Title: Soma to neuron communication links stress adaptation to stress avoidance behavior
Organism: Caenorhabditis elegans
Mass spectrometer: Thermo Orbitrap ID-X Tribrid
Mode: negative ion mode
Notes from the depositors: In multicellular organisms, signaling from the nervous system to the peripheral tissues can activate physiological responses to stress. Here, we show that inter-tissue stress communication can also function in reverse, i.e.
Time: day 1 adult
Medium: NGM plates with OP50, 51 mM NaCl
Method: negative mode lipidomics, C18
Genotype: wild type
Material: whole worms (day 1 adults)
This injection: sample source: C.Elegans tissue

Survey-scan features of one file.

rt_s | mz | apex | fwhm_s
224 | 405.2219 | 2.6e5 | 6
224 | 321.2046 | 2.2e5 | 8
224 | 397.3318 | 1.9e5 | 50
224 | 738.4560 | 1.8e5 | 6
224 | 431.3162 | 1.6e5 | 6
224 | 720.4448 | 1.6e5 | 9
224 | 395.3163 | 1.5e5 | 31
224 | 471.3687 | 1.2e5 | 14
224 | 380.3166 | 9.6e4 | 6
224 | 309.2433 | 8.9e4 | 6
224 | 277.2096 | 8.5e4 | 11
224 | 539.3950 | 7.9e4 | 35
224 | 409.2954 | 6.9e4 | 17
225 | 698.2858 | 4.2e5 | 8
225 | 913.5139 | 3.8e5 | 6
225 | 795.2724 | 3.0e5 | 6
225 | 375.2748 | 2.2e5 | 15
225 | 455.3738 | 2.0e5 | 49
225 | 383.3162 | 1.8e5 | 26
225 | 960.5437 | 1.8e5 | 32
225 | 681.2956 | 1.7e5 | 8
225 | 517.3379 | 1.7e5 | 9
225 | 876.5029 | 1.4e5 | 11
225 | 453.3581 | 1.3e5 | 43
225 | 888.5232 | 1.0e5 | 38
225 | 451.3424 | 1.0e5 | 27
225 | 830.4814 | 9.4e4 | 24
225 | 581.4418 | 7.7e4 | 43
225 | 513.4157 | 7.7e4 | 34
225 | 958.5280 | 7.1e4 | 8
225 | 525.3791 | 7.0e4 | 17
225 | 426.3303 | 7.0e4 | 14
225 | 547.2754 | 6.4e4 | 20
225 | 495.3684 | 6.3e4 | 11
225 | 346.2594 | 6.1e4 | 11
225 | 471.3323 | 5.9e4 | 20
225 | 330.1637 | 5.7e4 | 9
225 | 892.5328 | 5.5e4 | 12
227 | 359.2199 | 4.9e5 | 9
227 | 464.3142 | 4.4e5 | 6
